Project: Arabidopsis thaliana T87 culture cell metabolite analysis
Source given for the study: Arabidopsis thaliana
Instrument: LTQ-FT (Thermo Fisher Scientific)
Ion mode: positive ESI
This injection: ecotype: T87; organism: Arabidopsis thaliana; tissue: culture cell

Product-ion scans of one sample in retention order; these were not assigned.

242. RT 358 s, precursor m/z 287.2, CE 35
mzs <- c(269.0, 251.8, 251.1, 250.0, 248.1, 245.2, 241.2, 219.2, 212.9, 207.1, 202.9, 116.9, 114.9, 107.0)
intensities <- c(10000, 1846, 824, 5942, 2405, 1903, 3516, 3025, 2384, 4531, 1100, 1437, 903, 2448)

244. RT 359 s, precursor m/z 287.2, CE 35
mzs <- c(278.7, 268.8, 253.3, 252.1, 250.0, 248.0, 242.0, 241.1, 219.0, 212.7, 210.8, 199.4, 198.5, 107.0)
intensities <- c(1348, 10000, 1082, 1675, 5864, 8008, 826, 1216, 6489, 2383, 1134, 1787, 2852, 1261)

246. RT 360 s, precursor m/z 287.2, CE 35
mzs <- c(269.8, 268.8, 251.1, 250.0, 248.0, 223.1, 218.9, 211.0, 201.9, 200.9, 198.1, 189.0, 107.0, 106.1)
intensities <- c(829, 6167, 3967, 10000, 7246, 1255, 2323, 833, 768, 750, 2566, 916, 1018, 963)

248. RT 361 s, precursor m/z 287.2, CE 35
mzs <- c(269.8, 268.9, 251.2, 249.9, 247.9, 243.1, 240.9, 218.8, 210.9, 198.2, 188.9, 187.2, 157.4, 107.0)
intensities <- c(1368, 5679, 2900, 8765, 10000, 1919, 820, 1083, 1086, 5190, 1050, 1364, 1146, 1030)

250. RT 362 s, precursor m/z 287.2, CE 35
mzs <- c(270.0, 269.1, 251.2, 250.0, 248.0, 246.0, 242.1, 241.1, 219.1, 206.9, 199.0, 198.2, 197.1, 182.0)
intensities <- c(1793, 9048, 1891, 10000, 8423, 920, 617, 1034, 1190, 824, 649, 8701, 3130, 784)

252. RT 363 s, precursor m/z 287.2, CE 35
mzs <- c(268.9, 249.9, 247.9, 242.9, 241.2, 238.2, 225.9, 206.8, 199.0, 198.3, 188.9, 156.1, 106.1, 89.9)
intensities <- c(6172, 8569, 5728, 505, 432, 740, 539, 1100, 769, 10000, 463, 571, 913, 632)

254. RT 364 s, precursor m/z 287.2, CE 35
mzs <- c(270.1, 268.9, 251.1, 249.9, 249.2, 247.9, 243.1, 240.9, 227.1, 206.9, 199.2, 198.2, 156.1, 106.0)
intensities <- c(478, 7563, 1936, 3418, 479, 4036, 807, 580, 718, 1570, 769, 10000, 714, 948)

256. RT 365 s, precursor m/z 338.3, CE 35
mzs <- c(249.0)
intensities <- c(10000)

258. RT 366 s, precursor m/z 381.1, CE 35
mzs <- c(363.8, 337.9, 334.9, 302.1, 297.2, 293.2, 291.5, 290.3, 289.2, 260.1, 248.0, 235.2, 234.0, 223.1)
intensities <- c(6147, 1306, 1223, 1560, 1624, 783, 1794, 5908, 1266, 759, 10000, 836, 3015, 2759)

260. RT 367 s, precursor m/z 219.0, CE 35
mzs <- c(203.5, 202.7, 202.1, 201.1, 198.7, 177.3, 176.4, 175.3, 145.1, 134.0, 130.1, 114.9, 95.2, 88.9)
intensities <- c(2379, 1306, 1855, 10000, 1127, 790, 1777, 756, 731, 685, 715, 967, 856, 786)

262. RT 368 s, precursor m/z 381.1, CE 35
mzs <- c(364.2, 363.5, 321.9, 291.2, 290.1, 261.1, 247.9, 246.9, 234.9)
intensities <- c(1256, 234, 435, 1400, 10000, 242, 899, 218, 339)

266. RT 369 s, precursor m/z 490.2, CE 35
mzs <- c(148.1, 147.4)
intensities <- c(10000, 713)

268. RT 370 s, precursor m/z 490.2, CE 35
mzs <- c(342.7, 148.1)
intensities <- c(235, 10000)

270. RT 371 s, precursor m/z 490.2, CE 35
mzs <- c(148.0)
intensities <- c(10000)

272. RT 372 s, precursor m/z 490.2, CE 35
mzs <- c(148.0)
intensities <- c(10000)

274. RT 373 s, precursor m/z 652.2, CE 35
mzs <- c(504.8, 504.0, 486.7, 480.3, 472.0, 343.0, 325.0, 324.3, 306.9, 289.0, 288.2, 270.8, 259.0, 253.1)
intensities <- c(3079, 1680, 8286, 916, 3459, 928, 10000, 843, 1733, 7002, 1527, 694, 613, 749)

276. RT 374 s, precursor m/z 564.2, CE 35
mzs <- c(417.0, 416.4, 324.8, 255.0)
intensities <- c(3442, 740, 526, 10000)

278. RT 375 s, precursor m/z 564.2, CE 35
mzs <- c(417.9, 416.8, 325.0, 254.9, 237.1)
intensities <- c(203, 5503, 354, 10000, 214)

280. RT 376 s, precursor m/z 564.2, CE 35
mzs <- c(416.7, 324.8, 254.9)
intensities <- c(4661, 359, 10000)

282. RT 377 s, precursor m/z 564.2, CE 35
mzs <- c(416.8, 416.2, 324.8, 255.0)
intensities <- c(4226, 381, 385, 10000)

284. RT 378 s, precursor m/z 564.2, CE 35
mzs <- c(416.8, 324.9, 254.9)
intensities <- c(4980, 475, 10000)

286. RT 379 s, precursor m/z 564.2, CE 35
mzs <- c(416.8, 324.8, 255.0)
intensities <- c(4924, 380, 10000)

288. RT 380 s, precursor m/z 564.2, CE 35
mzs <- c(416.9, 325.0, 255.0)
intensities <- c(4412, 502, 10000)

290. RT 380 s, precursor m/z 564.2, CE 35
mzs <- c(416.8, 324.9, 254.9)
intensities <- c(4004, 486, 10000)

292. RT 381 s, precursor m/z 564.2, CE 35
mzs <- c(416.8, 325.1, 255.9, 254.9)
intensities <- c(4536, 281, 261, 10000)

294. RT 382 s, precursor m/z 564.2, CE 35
mzs <- c(416.8, 324.7, 255.0)
intensities <- c(4431, 304, 10000)

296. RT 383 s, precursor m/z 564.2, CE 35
mzs <- c(416.7, 324.8, 255.0)
intensities <- c(3892, 268, 10000)

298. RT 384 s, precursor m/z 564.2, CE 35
mzs <- c(416.8, 416.2, 324.8, 255.0)
intensities <- c(4465, 511, 364, 10000)

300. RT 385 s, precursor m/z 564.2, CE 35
mzs <- c(416.9, 416.3, 391.3, 324.8, 254.9)
intensities <- c(3303, 795, 258, 419, 10000)

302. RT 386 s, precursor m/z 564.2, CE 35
mzs <- c(416.8, 391.3, 325.2, 254.9, 237.0)
intensities <- c(5073, 344, 372, 10000, 209)

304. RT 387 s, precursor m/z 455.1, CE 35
mzs <- c(436.9, 418.1, 408.7, 406.1, 400.9, 380.8, 364.1, 363.1, 352.3, 347.9, 336.1, 335.2, 293.0, 256.6)
intensities <- c(3423, 710, 1808, 1508, 1141, 515, 10000, 2177, 464, 720, 1135, 1316, 626, 632)

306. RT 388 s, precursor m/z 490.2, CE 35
mzs <- c(148.0)
intensities <- c(10000)

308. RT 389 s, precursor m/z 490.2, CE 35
mzs <- c(399.3, 148.0)
intensities <- c(337, 10000)

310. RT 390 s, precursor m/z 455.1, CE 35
mzs <- c(444.9, 437.3, 436.3, 435.6, 419.0, 409.3, 381.1, 364.8, 364.0, 362.5, 294.2, 293.1, 279.1, 276.1)
intensities <- c(1564, 1613, 2566, 1140, 1105, 1316, 1350, 3667, 10000, 1760, 2456, 3352, 1187, 1306)

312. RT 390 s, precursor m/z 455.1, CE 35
mzs <- c(437.0, 436.1, 402.9, 380.0, 370.9, 366.0, 364.2, 363.4, 348.3, 294.1, 293.1, 283.8, 274.7, 234.3)
intensities <- c(10000, 9878, 1364, 1829, 1741, 1305, 9580, 4910, 1771, 1824, 5518, 1553, 1742, 2280)

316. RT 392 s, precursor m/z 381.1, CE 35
mzs <- c(364.1, 362.1, 290.7, 289.9, 219.2, 201.0, 191.1, 174.0, 173.0)
intensities <- c(257, 284, 334, 2026, 223, 254, 10000, 235, 377)

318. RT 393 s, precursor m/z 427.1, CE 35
mzs <- c(299.2, 298.1)
intensities <- c(851, 10000)

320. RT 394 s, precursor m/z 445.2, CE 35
mzs <- c(191.1, 174.1, 173.0)
intensities <- c(10000, 555, 590)

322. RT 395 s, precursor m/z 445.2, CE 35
mzs <- c(318.2, 191.1, 174.2, 173.1)
intensities <- c(462, 10000, 494, 594)

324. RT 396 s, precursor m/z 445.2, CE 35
mzs <- c(318.2, 191.0, 174.1, 173.1)
intensities <- c(465, 10000, 586, 515)

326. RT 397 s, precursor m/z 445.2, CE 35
mzs <- c(318.1, 191.1, 174.1, 173.0)
intensities <- c(296, 10000, 443, 694)

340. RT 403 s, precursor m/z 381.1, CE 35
mzs <- c(220.2, 219.0, 202.1, 201.0)
intensities <- c(318, 10000, 1038, 7803)

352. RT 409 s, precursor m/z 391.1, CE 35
mzs <- c(197.0, 196.1)
intensities <- c(684, 10000)

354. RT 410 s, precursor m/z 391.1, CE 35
mzs <- c(197.1, 196.0)
intensities <- c(703, 10000)

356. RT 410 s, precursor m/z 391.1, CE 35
mzs <- c(197.1, 196.1)
intensities <- c(732, 10000)

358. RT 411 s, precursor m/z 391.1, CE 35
mzs <- c(197.1, 196.0)
intensities <- c(581, 10000)

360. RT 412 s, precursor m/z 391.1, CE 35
mzs <- c(197.0, 196.0)
intensities <- c(692, 10000)

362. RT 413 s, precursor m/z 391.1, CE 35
mzs <- c(197.1, 196.1)
intensities <- c(595, 10000)

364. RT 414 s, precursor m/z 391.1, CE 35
mzs <- c(197.0, 196.1)
intensities <- c(576, 10000)

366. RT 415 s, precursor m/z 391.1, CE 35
mzs <- c(197.1, 196.1)
intensities <- c(616, 10000)

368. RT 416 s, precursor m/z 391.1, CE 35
mzs <- c(197.1, 196.1)
intensities <- c(683, 10000)

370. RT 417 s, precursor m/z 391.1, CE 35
mzs <- c(197.1, 196.1)
intensities <- c(574, 10000)

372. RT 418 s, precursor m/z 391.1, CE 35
mzs <- c(197.1, 196.1)
intensities <- c(629, 10000)

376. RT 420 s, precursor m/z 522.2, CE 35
mzs <- c(504.8, 504.1, 486.9, 486.1, 342.7, 325.0, 306.9, 288.9, 276.6, 271.1, 258.9, 179.0, 163.0, 162.0)
intensities <- c(1526, 612, 2169, 578, 8677, 10000, 447, 1647, 235, 347, 469, 842, 257, 217)

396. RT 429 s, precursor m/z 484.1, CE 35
mzs <- c(466.1, 409.1, 356.0, 355.0)
intensities <- c(244, 351, 1326, 10000)

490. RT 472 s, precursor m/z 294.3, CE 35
mzs <- c(250.1, 249.0, 173.1)
intensities <- c(957, 10000, 242)

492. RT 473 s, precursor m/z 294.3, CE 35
mzs <- c(250.0, 249.0, 173.0)
intensities <- c(1149, 10000, 239)

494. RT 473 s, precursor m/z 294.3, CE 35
mzs <- c(250.1, 249.1, 173.1)
intensities <- c(766, 10000, 247)

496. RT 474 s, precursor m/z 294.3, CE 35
mzs <- c(250.0, 249.0, 173.0)
intensities <- c(953, 10000, 230)

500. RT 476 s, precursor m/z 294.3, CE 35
mzs <- c(250.1, 249.1, 173.1)
intensities <- c(1020, 10000, 232)

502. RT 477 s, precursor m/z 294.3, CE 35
mzs <- c(250.1, 249.0, 173.1)
intensities <- c(963, 10000, 286)

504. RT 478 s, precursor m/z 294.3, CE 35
mzs <- c(250.1, 249.1, 173.1)
intensities <- c(969, 10000, 223)

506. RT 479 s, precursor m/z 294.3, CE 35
mzs <- c(250.1, 249.1, 173.1)
intensities <- c(1039, 10000, 246)

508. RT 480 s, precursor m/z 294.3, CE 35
mzs <- c(250.1, 249.0, 173.1)
intensities <- c(1016, 10000, 235)

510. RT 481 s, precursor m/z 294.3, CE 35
mzs <- c(250.2, 249.1, 173.0)
intensities <- c(1143, 10000, 223)

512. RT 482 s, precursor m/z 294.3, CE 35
mzs <- c(250.1, 249.1, 173.1)
intensities <- c(942, 10000, 240)

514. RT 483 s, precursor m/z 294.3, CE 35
mzs <- c(250.1, 249.1, 173.1)
intensities <- c(955, 10000, 262)

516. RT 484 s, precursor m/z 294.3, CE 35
mzs <- c(250.1, 249.1, 173.1)
intensities <- c(964, 10000, 202)

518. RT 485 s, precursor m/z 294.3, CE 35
mzs <- c(250.1, 249.0, 173.0)
intensities <- c(978, 10000, 293)

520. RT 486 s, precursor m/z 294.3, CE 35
mzs <- c(250.1, 249.0, 173.1)
intensities <- c(904, 10000, 238)

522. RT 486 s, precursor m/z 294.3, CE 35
mzs <- c(250.1, 249.0, 173.0)
intensities <- c(1046, 10000, 209)

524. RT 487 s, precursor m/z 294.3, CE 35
mzs <- c(250.2, 249.1, 173.0)
intensities <- c(923, 10000, 201)

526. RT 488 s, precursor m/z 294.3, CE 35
mzs <- c(250.2, 249.0, 173.1)
intensities <- c(712, 10000, 257)

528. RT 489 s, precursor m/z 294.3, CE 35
mzs <- c(250.1, 249.0, 173.0)
intensities <- c(1034, 10000, 211)

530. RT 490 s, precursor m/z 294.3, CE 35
mzs <- c(250.0, 249.1, 172.9)
intensities <- c(1021, 10000, 233)

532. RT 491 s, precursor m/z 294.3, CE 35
mzs <- c(250.2, 249.1)
intensities <- c(986, 10000)

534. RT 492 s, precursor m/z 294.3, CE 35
mzs <- c(250.1, 249.0, 172.9)
intensities <- c(1051, 10000, 272)

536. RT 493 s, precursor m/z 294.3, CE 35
mzs <- c(250.1, 249.1, 173.1)
intensities <- c(853, 10000, 261)

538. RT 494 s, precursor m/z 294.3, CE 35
mzs <- c(250.1, 249.0, 173.0)
intensities <- c(881, 10000, 280)

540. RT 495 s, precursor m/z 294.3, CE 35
mzs <- c(250.1, 249.0, 173.1)
intensities <- c(821, 10000, 309)

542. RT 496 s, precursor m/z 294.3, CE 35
mzs <- c(250.1, 249.0, 173.1)
intensities <- c(842, 10000, 217)

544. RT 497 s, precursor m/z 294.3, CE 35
mzs <- c(250.1, 249.1, 173.1)
intensities <- c(1135, 10000, 345)

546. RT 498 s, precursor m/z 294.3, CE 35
mzs <- c(250.2, 249.1, 173.1)
intensities <- c(867, 10000, 286)

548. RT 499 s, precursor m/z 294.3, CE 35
mzs <- c(250.1, 249.1, 173.0)
intensities <- c(1028, 10000, 217)

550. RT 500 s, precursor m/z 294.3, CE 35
mzs <- c(250.1, 249.1, 173.1)
intensities <- c(1007, 10000, 264)

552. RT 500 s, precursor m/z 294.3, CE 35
mzs <- c(250.2, 249.1, 173.0)
intensities <- c(867, 10000, 243)

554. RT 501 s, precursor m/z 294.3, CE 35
mzs <- c(250.1, 249.0)
intensities <- c(891, 10000)

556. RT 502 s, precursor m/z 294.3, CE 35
mzs <- c(250.1, 249.1, 173.1)
intensities <- c(1107, 10000, 215)

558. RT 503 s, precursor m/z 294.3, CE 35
mzs <- c(250.0, 249.1)
intensities <- c(990, 10000)

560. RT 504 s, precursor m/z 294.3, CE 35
mzs <- c(250.2, 249.1)
intensities <- c(931, 10000)

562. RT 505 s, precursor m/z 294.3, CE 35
mzs <- c(250.0, 249.0, 173.1)
intensities <- c(941, 10000, 213)
